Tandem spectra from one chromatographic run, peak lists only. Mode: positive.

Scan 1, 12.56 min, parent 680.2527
283.2645:4 337.1027:53 338.1009:9 365.1344:100 366.1372:21 367.1482:4 395.2520:5 397.2640:4 495.2625:7 551.3246:10 553.3438:3 607.3912:9 608.3951:5 677.5605:3

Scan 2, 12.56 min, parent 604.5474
133.1029:9 147.0602:11 147.1326:8 150.1493:8 155.9725:11 169.1181:8 173.1267:6 177.1239:9 178.1302:7 197.0720:6 205.1214:6 207.1026:8 224.1311:7 233.1140:6 243.2106:12 255.2287:100 256.2394:9 261.1199:8 263.1620:6 270.2531:5 283.2708:11 365.1308:20 366.1393:18 385.1613:6 389.2477:6 390.3622:6 396.3813:7 471.3648:5 543.4373:6 561.3561:6 583.8919:8 601.3130:6 601.4509:6 601.5061:7 602.4379:6

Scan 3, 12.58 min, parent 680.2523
226.9460:3 283.2648:6 337.1017:56 338.1047:7 365.1344:100 366.1369:28 395.2566:4 495.2631:18 496.2825:4 551.3273:20 552.3188:6 607.3878:21 608.3941:5 663.4498:15 664.4622:6

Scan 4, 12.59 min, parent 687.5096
283.2627:4 403.2399:5 617.5121:34 618.5156:14 619.5108:5 667.7800:5 685.4351:100 685.5543:4

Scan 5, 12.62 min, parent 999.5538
337.1044:100 338.1076:22 685.4404:11 686.4469:5

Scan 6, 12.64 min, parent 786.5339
105.0720:4 123.0923:11 124.0861:100 125.0882:18 247.2365:3 284.2687:3 305.2420:4 307.2635:5 308.2613:4 446.2472:3 484.3701:3 485.2981:4 617.5056:4 782.6464:5 783.5867:9 784.5953:5 784.6346:7

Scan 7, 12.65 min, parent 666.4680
115.0740:24 117.0913:41 157.1210:24 175.1331:40 186.1236:30 215.1561:14 233.1742:35 244.1649:18 291.2149:27 331.2121:16 351.2198:12 371.2404:12 380.2436:24 389.2474:38 409.2647:17 438.2843:20 438.7887:16 447.2894:53 448.2982:16 467.3070:25 495.2658:34 496.2666:15 505.3309:49 525.3450:13 551.3243:71 552.3323:40 563.3726:41 607.3907:100 608.3925:65 609.3994:13 621.4188:43 622.4213:14 663.4510:71 663.5510:48 664.4572:40 664.5483:24

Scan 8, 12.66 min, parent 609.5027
127.0741:2 158.1062:2 158.9710:2 171.1167:2 215.1810:2 223.0668:3 255.2284:4 256.2316:4 257.1031:2 264.2689:2 271.1346:2 282.3157:3 283.2341:2 283.2671:7 295.2055:2 299.1569:2 300.1607:2 309.2752:2 311.2536:2 314.2778:2 327.1901:6 337.0995:2 343.2063:1 355.0692:2 373.0912:2 421.2921:2 503.4365:1 511.4261:2 554.3980:2 606.4044:2 607.3929:2 607.4244:2 607.5245:6 609.5047:100

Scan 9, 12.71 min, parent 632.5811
90.9776:4 94.0744:5 107.0862:5 109.0626:8 111.0747:4 113.0565:4 133.0859:7 188.1526:4 189.1619:5 199.1532:5 224.1348:5 226.9479:7 261.1449:6 276.0296:4 280.2628:4 281.2482:4 283.2607:100 284.2679:13 285.2722:4 291.1637:4 309.2771:9 313.1927:4 315.2894:5 319.1833:18 320.8507:4 325.1999:5 326.2012:7 345.2374:7 347.2148:10 358.2439:5 397.3870:4 618.5420:7 629.4760:6 629.5980:12 630.1458:6 630.9383:4

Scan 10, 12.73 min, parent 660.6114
108.0830:24 115.0735:29 117.0895:21 119.0856:15 175.1369:20 233.1738:29 251.1768:10 293.2053:13 309.2776:84 310.2786:17 311.2912:84 312.2994:17 317.1724:39 322.2107:10 333.2015:11 346.2065:11 349.2577:15 351.2310:10 389.2438:15 409.7472:12 439.2008:30 447.2902:26 495.2663:100 496.2614:20 505.3375:19 506.3242:13 551.3326:63 551.4238:15 552.3286:12 563.3716:22 603.4053:10 607.3858:37 607.4835:10 621.4154:15 657.4982:11 658.5330:16

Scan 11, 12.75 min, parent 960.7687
105.0672:5 120.0917:4 123.0378:4 174.1315:4 179.1066:4 183.1059:5 208.1408:5 216.9244:4 221.1553:4 223.0904:4 226.9509:10 233.1774:5 239.2367:5 267.1631:4 293.2697:4 307.1786:4 309.2796:100 310.2807:22 344.9847:4 364.2139:4 365.1450:5 417.2688:4 536.4626:5 611.4850:4 622.4304:4 645.5535:4 659.4821:5 675.5098:4 695.4642:5 756.5770:4 812.5173:4 820.5695:4 838.6447:4 957.6801:11 958.7217:11 960.7708:23

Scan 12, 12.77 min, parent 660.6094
95.0847:9 117.0851:9 151.0748:9 158.9594:9 175.1316:18 176.1342:10 233.1708:31 283.2741:12 284.2688:9 309.2764:69 310.2807:15 311.2928:100 312.3006:21 313.2030:8 317.1688:9 318.1669:11 352.2306:10 373.2311:15 375.2435:12 379.2667:15 383.1450:15 389.2447:11 437.2740:14 447.2917:12 447.3358:8 466.3260:9 495.2656:52 496.2701:9 496.3272:13 505.3324:26 551.3279:30 563.3638:13 607.3892:25 657.5032:14 657.5193:16 658.5046:23

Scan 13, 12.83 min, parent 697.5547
101.0924:11 123.1204:9 133.1001:12 145.0981:8 211.1287:9 217.1522:9 235.2021:9 246.1758:9 268.1534:11 307.2611:51 311.1538:10 331.2270:10 337.1001:10 343.2261:12 371.1829:9 373.2411:9 381.1259:9 385.2349:23 397.2699:13 397.3760:9 413.2632:14 414.2596:8 414.3159:14 438.3530:9 439.3087:12 483.3809:9 495.3335:9 591.0532:9 631.4590:13 638.5165:8 639.4813:12 680.6469:10 694.5915:15 695.5775:66 695.6317:10 697.5549:100

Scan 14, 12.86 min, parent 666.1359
87.0512:10 133.0922:11 151.1147:21 175.1357:23 178.1180:10 186.1227:15 195.1438:11 226.9429:19 231.1530:11 233.1740:35 244.1688:17 255.2286:19 325.2082:14 329.2281:10 365.1412:18 379.2543:11 389.2467:23 422.9474:10 447.2863:22 448.3026:16 465.3860:14 495.2639:32 496.2925:13 496.3239:11 505.3368:22 506.3354:14 523.4713:25 551.3287:26 563.3942:12 607.3895:15 608.3980:19 622.4257:13 663.4503:37 663.5444:100 664.5035:17 664.5670:38

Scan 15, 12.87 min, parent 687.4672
87.0437:7 117.0915:9 157.1205:15 233.1726:8 267.8459:5 283.2628:5 291.2170:7 297.2739:5 300.2879:6 331.2108:5 349.2514:6 371.2399:5 389.2488:15 409.2605:17 409.7790:5 438.2885:9 445.2720:5 447.2961:13 448.2933:5 467.3105:11 503.3213:5 505.3357:16 506.3311:6 525.3530:7 563.3760:9 617.5153:8 618.5093:6 621.4337:7 666.6517:7 677.4490:5 679.4625:13 680.4512:5 684.6689:5 685.4343:100 685.5321:8 687.4584:29

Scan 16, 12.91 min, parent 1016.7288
115.0764:22 117.0910:24 157.1214:28 159.1387:17 167.1058:9 175.1310:52 186.1219:15 215.1423:13 215.1618:16 233.1738:18 235.1568:14 244.1671:13 264.1857:14 270.7137:13 273.2037:12 291.2144:13 319.7500:11 340.7373:14 387.2972:11 389.2701:24 389.7592:9 425.3286:10 473.8835:10 505.3528:11 565.4125:9 589.9523:13 737.5115:11 795.5559:12 848.6284:12 853.5735:15 971.6552:9 1013.7445:19 1014.2548:35 1014.7510:45 1015.2259:17 1016.7358:100

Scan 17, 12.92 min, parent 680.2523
95.0855:3 99.0801:4 115.0728:4 117.0906:14 175.1309:6 186.1224:4 233.1730:6 291.2100:4 337.1029:45 338.1093:13 365.1346:100 366.1382:17 367.1470:3 367.2212:4 389.2508:5 438.2874:4 447.2910:6 495.2586:9 496.2708:3 505.3374:9 551.3240:14 552.3284:5 563.3737:5 607.3872:13 621.4061:3 622.4148:5 663.4494:8 677.5596:5

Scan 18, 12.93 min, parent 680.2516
117.0902:11 157.1244:5 175.1340:13 176.1369:5 233.1730:11 291.2120:5 337.1048:40 338.1082:7 365.1335:100 366.1342:28 389.2518:5 425.3145:3 447.2888:10 465.3433:3 505.3356:6 563.3806:5 607.3911:6 621.4207:6 663.4570:10 664.4586:6 677.5272:4

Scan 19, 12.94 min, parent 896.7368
113.0954:9 117.0898:10 125.0940:8 158.9656:9 177.1576:8 217.1851:8 226.9449:8 247.2197:8 248.1602:11 283.2611:17 302.2044:12 337.8387:8 365.1418:8 413.3749:12 436.3142:9 467.2890:9 473.8516:15 498.8987:9 509.4258:8 551.3146:10 557.4136:8 558.4170:9 616.4905:9 623.4285:11 627.4363:9 653.1421:9 790.5651:8 830.7807:8 838.6268:8 848.6534:9 893.6325:8 893.6829:21 893.7549:16 894.1089:10 894.7202:43 896.7355:100

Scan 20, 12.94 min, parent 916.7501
93.0691:4 101.1010:3 159.1154:4 161.0977:5 161.1312:5 163.1095:5 177.1106:4 197.1091:6 226.9498:6 233.0688:3 233.1775:5 245.1966:4 265.2472:3 305.2392:4 309.2769:100 310.2834:17 311.2842:5 365.1342:4 371.2409:3 438.2803:3 492.2519:3 554.8922:4 559.4385:4 563.3691:4 599.4224:3 601.2803:3 631.4026:4 659.4926:4 737.4805:4 853.5739:5 912.6185:4 912.6625:4 913.6691:10 913.7357:5 914.6909:9 916.7418:21

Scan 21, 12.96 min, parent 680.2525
87.0454:4 115.0733:6 117.0905:26 118.0933:4 175.1294:14 197.1157:4 233.1710:12 331.2054:5 337.1032:57 338.1027:9 339.1172:3 365.0943:5 365.1357:100 366.1393:29 367.1315:4 371.2527:4 380.2360:4 389.2475:10 390.2541:3 425.3079:4 438.2807:5 445.2856:3 447.2935:10 448.2899:4 495.2672:7 505.3353:11 506.3342:7 551.3221:7 552.3350:3 563.3714:5 607.3829:10 608.3953:4 621.4182:18 663.4551:4 664.4584:4 677.5441:5

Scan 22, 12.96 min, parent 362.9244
77.0384:8 105.0326:100 149.1292:6 163.0730:35 164.0824:8 201.1281:6 255.0875:7 257.1297:5

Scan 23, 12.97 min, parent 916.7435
112.0947:3 133.0825:4 153.0930:4 155.1055:4 173.1385:4 175.1357:6 186.1239:4 187.1367:5 226.9484:13 245.1178:4 252.1803:4 267.1551:4 309.2767:100 310.2809:20 353.3047:6 354.3043:4 365.1311:8 367.2572:3 418.2800:3 441.3539:3 443.3050:3 444.3383:4 452.2787:4 487.3258:4 496.3235:4 515.4413:4 533.3545:4 591.4890:4 629.4147:6 749.5446:4 773.5313:3 781.5900:6 912.7197:4 913.6674:9 914.6901:8 916.7395:19

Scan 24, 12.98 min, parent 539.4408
158.9649:7 184.0267:5 227.1392:100 228.1438:14 239.1873:7 254.2837:14 282.2763:17 283.2745:6 287.1326:9 317.1135:6 337.1129:10 523.2704:6 537.5339:5 539.4478:55

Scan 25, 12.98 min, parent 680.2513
99.0801:4 108.0861:3 115.0762:7 117.0894:8 157.1242:7 175.1301:9 233.1726:7 291.2184:6 337.1027:37 338.1067:10 365.1349:100 366.1379:24 389.2487:6 397.2891:3 425.3066:3 439.2815:3 445.2790:4 447.2946:16 495.2662:5 505.3304:9 563.3738:10 564.3827:4 621.4136:8

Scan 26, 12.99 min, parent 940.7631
95.0874:6 109.0660:5 127.1097:5 133.1021:6 137.0955:11 164.0623:5 183.2093:5 184.2075:5 199.1604:7 226.9465:6 227.2403:5 228.2320:7 233.1087:7 237.0834:6 243.2083:5 263.2307:5 283.2633:100 284.2643:11 289.1468:6 333.1832:5 361.2310:10 370.2358:6 415.3427:6 459.3561:6 466.3609:5 537.4258:5 680.5107:5 681.4755:5 687.4461:5 869.6701:5 936.6995:5 937.6808:5 937.7266:5 938.6744:12 938.7106:10 940.7618:39

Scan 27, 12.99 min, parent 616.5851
111.1178:5 119.0842:7 120.9836:4 121.1011:4 134.0979:5 135.0052:5 149.1308:7 155.1103:4 187.1637:5 189.1308:5 189.1581:4 216.9182:4 229.1973:6 275.1621:17 276.1163:6 276.9799:5 277.1047:5 277.8892:6 284.2640:6 285.1833:4 299.1037:6 303.1908:25 304.1929:8 305.2048:5 308.2693:7 309.2781:97 309.3599:6 310.2847:25 311.2930:100 312.2972:38 329.2083:6 329.2449:10 330.2432:13 339.3487:6 613.4822:5 614.5939:5

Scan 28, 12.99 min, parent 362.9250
90.9703:6 105.0327:100 106.0380:7 113.0950:5 147.1153:5 158.9652:9 158.9935:5 163.0757:90 164.0770:27 164.1287:7 166.0883:6 226.9526:4 228.9472:4 243.0976:9 244.1054:4 279.2016:4 295.0981:4 306.1760:5 320.1562:6 348.1267:4 361.2361:4

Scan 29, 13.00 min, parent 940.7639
107.0776:6 111.1284:7 143.1063:7 148.1146:7 155.1060:6 165.0924:7 165.1288:6 173.1268:7 186.1382:6 210.1183:6 227.1496:6 273.1829:6 281.2428:6 283.2606:100 284.2679:8 284.2871:10 305.2090:6 307.1843:7 319.1863:6 337.2701:8 355.1044:7 419.2731:6 456.3607:7 460.3840:7 497.6800:6 498.9797:6 499.3236:6 599.5013:8 627.4834:8 745.5931:6 779.5778:6 795.4907:6 938.1127:6 938.7534:6 939.1752:7 940.7637:47

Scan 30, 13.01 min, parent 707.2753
97.0702:4 149.1336:3 151.1671:3 183.0932:4 207.1344:5 233.0206:3 255.2296:3 267.1623:4 269.2481:4 283.2614:5 297.1461:3 337.2643:3 343.2317:7 361.2424:7 365.0928:4 365.1352:100 366.1385:13 367.1768:3 379.2529:4 381.2511:4 397.3836:4 411.3636:5 564.3892:3 641.4532:7 663.4406:6 686.7878:3 688.1346:4 705.5034:6 705.5597:12

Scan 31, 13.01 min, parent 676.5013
99.0800:3 117.0915:4 157.1208:3 175.1301:6 233.1732:7 291.2138:7 309.2766:5 311.2907:4 337.1036:53 338.0992:5 361.2307:3 365.1347:100 366.1404:12 447.2944:4 505.3388:5 621.4258:4 672.5230:3 673.5361:12 674.5332:13

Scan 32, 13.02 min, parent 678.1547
117.0918:7 175.1327:12 226.9478:3 231.1563:5 233.1717:7 291.2196:4 337.1035:52 338.1064:8 365.1341:100 366.1374:24 367.1465:4 387.2295:3 389.2482:3 409.2621:5 425.3120:4 447.2915:5 505.3382:6 563.3747:6 621.4173:3

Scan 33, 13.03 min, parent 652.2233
255.2293:8 337.1042:100 338.1089:14

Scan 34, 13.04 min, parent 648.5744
255.2286:17 283.2606:15 297.2690:3 337.1038:100 338.1073:12

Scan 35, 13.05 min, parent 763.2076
99.0785:15 115.0744:26 117.0904:66 157.1208:66 175.1333:100 176.1395:17 186.1245:47 215.1446:48 215.1712:16 233.1747:91 244.1695:33 248.1626:17 273.1851:30 291.2196:16 389.2519:34 398.2792:19 409.2639:36 409.7709:19 427.2961:21 438.2845:32 447.2995:62 465.3353:18 496.3188:24 496.8284:21 505.3346:57 554.3738:22 563.3763:53 583.3845:22 621.4150:36 622.4114:24 641.4250:16 679.4551:43 737.5043:59 738.5109:28 761.6210:19 763.2139:17

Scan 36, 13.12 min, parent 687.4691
117.0904:31 157.1197:18 175.1311:27 186.1222:38 215.1455:30 233.1747:26 244.1630:17 255.1568:18 273.1825:12 291.2135:13 313.1982:12 331.2070:14 351.2230:15 371.2374:13 380.2428:23 389.2480:39 409.2691:22 409.7661:25 438.2850:36 438.7873:15 447.2918:63 467.3077:12 467.8075:15 496.3281:23 505.3325:37 506.3366:15 554.3717:13 563.3757:39 564.3774:16 617.5115:25 621.4184:37 622.4277:13 679.4567:52 680.4645:21 685.5405:13 687.4669:100

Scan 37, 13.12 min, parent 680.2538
115.0760:3 117.0910:10 157.1245:3 175.1336:12 233.1747:8 291.2154:4 337.1043:48 338.1085:10 365.1335:100 366.1379:24 389.2529:4 447.2922:11 505.3322:13 563.3743:10 621.4218:6 622.4238:4

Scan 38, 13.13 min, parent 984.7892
95.0870:9 111.1188:6 117.0967:5 124.0847:6 127.1526:6 133.1010:6 143.1028:6 183.2089:10 216.9271:6 221.1201:6 233.2032:7 265.1595:9 266.1678:6 268.2103:7 271.2630:12 283.1727:6 283.2617:100 284.2696:17 288.9476:6 311.2985:6 315.2944:9 345.2367:5 351.2065:6 393.1811:7 459.3740:6 571.3870:5 578.2162:7 670.4916:6 746.4443:6 778.9580:6 855.6175:6 926.7234:6 981.7313:14 982.6984:8 982.7861:9 984.7932:30

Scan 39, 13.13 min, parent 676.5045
117.0888:3 175.1322:3 337.1027:38 338.1035:4 365.1345:100 366.1374:11

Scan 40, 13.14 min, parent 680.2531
117.0904:12 157.1227:6 175.1327:11 233.1713:5 337.1042:59 338.1052:12 365.1344:100 366.1384:30 389.2534:7 447.2938:10 505.3323:6 563.3745:8 621.4182:10

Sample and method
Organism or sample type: Homo sapiens
Acquired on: maXis
Study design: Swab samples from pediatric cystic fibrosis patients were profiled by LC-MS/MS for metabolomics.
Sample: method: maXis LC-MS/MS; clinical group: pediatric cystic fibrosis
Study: Pediatric CF samples
